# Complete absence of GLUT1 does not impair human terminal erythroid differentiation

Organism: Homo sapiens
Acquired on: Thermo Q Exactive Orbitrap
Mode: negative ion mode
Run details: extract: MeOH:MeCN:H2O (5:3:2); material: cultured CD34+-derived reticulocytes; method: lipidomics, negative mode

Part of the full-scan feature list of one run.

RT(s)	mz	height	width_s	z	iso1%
187	757.551	1.3e5	4	-	-
187	629.479	4.7e4	3	-	-
187	537.489	4.7e4	5	-	-
187	239.201	2.7e4	4	-	-
187	865.589	2.7e4	2	-	-
187	437.208	2.0e4	6	-	-
188	461.364	1.5e5	3	1	31
188	1125.688	1.3e5	3	1	73
188	985.605	1.2e5	4	1	90
188	884.602	1.1e5	10	1	57
188	758.498	8.6e4	6	-	-
188	775.561	7.0e4	4	-	-
188	1048.600	5.9e4	2	1	72
188	1020.713	5.7e4	5	1	81
188	942.605	5.0e4	5	-	-
188	212.104	2.4e4	6	-	-
188	197.118	2.2e4	4	-	-
188	155.865	2.1e4	4	-	-
188	573.464	6.2e4	2	-	-
188	432.361	4.3e4	2	-	-
188	1010.585	3.9e4	2	1	64
188	168.988	3.5e4	44	-	-
188	431.353	3.2e4	2	-	-
188	875.145	2.9e4	9	-	-
188	893.492	7.7e4	3	1	49
188	1113.687	5.5e4	3	1	81
188	885.670	5.3e4	7	-	-
188	226.994	4.2e4	53	-	-
188	719.464	3.0e4	6	-	-
188	645.259	2.4e4	2	-	-
188	1176.683	2.2e4	3	-	-
189	507.478	1.6e5	4	1	30
189	782.534	1.3e5	14	-	-
189	758.533	1.0e5	7	-	-
189	886.617	9.5e4	7	1	56
189	363.327	8.7e4	3	-	-
189	283.166	5.8e4	58	-	-
189	956.599	4.5e4	2	-	-
189	1198.704	4.4e4	3	-	-
189	1111.671	4.1e4	2	1	70
189	615.360	3.8e4	16	-	-
189	183.004	2.8e4	18	-	-
189	866.471	2.8e4	2	-	-
189	521.494	2.6e4	3	-	-
189	301.166	2.0e4	4	-	-
190	449.294	8.4e4	15	-	-
190	924.454	5.4e4	3	-	-
190	925.455	5.2e4	3	1	88
190	887.683	3.7e4	4	-	-
190	909.548	3.2e4	7	-	-
190	732.462	3.0e4	2	-	-
190	241.144	3.0e4	17	-	-
190	255.135	2.7e4	8	-	-
190	225.186	2.4e4	4	-	-
190	329.233	7.1e4	3	-	-
190	864.623	4.8e4	6	-	-
191	776.567	5.7e4	4	-	-
191	845.610	3.3e4	3	-	-
191	968.195	2.4e4	15	-	-
191	599.469	1.2e5	3	-	-
191	969.610	1.0e5	3	-	-
191	571.240	4.6e4	4	-	-
191	846.622	4.3e4	7	-	-
191	351.327	3.3e4	4	-	-
192	695.466	1.4e5	5	1	50
192	742.539	1.1e5	6	1	60
192	240.058	7.3e4	3	-	-
193	849.567	1.3e5	5	-	-
193	367.358	1.1e5	5	-	-
193	170.118	9.4e4	94	-	-
193	671.466	7.7e4	9	-	-
193	721.481	6.5e4	7	1	74
193	716.524	5.9e4	3	-	-
193	269.151	5.2e4	112	-	-
193	473.282	4.1e4	7	-	-
193	286.166	3.5e4	34	-	-
193	635.562	3.5e4	3	-	-
193	285.207	3.4e4	13	-	-
193	537.383	3.3e4	10	-	-
193	283.191	2.9e4	8	-	-
193	523.509	2.6e4	3	-	-
193	868.487	1.6e5	3	1	39
193	723.522	1.5e5	3	-	-
193	892.518	1.4e5	2	-	-
193	136.890	1.4e5	5	-	-
193	908.498	1.4e5	3	1	78
193	648.496	1.2e5	3	-	-
193	614.358	1.0e5	21	-	-
193	783.537	7.6e4	8	1	67
193	911.566	4.9e4	3	-	-
193	135.893	4.8e4	15	-	-
193	1109.694	4.5e4	4	-	-
193	188.128	3.2e4	6	-	-
193	172.097	3.0e4	8	-	-
193	221.081	3.0e4	12	-	-
193	152.071	2.9e4	103	-	-
193	201.076	2.7e4	6	-	-
193	519.297	2.6e4	6	-	-
193	1159.168	2.5e4	8	-	-
193	721.672	2.4e4	4	-	-
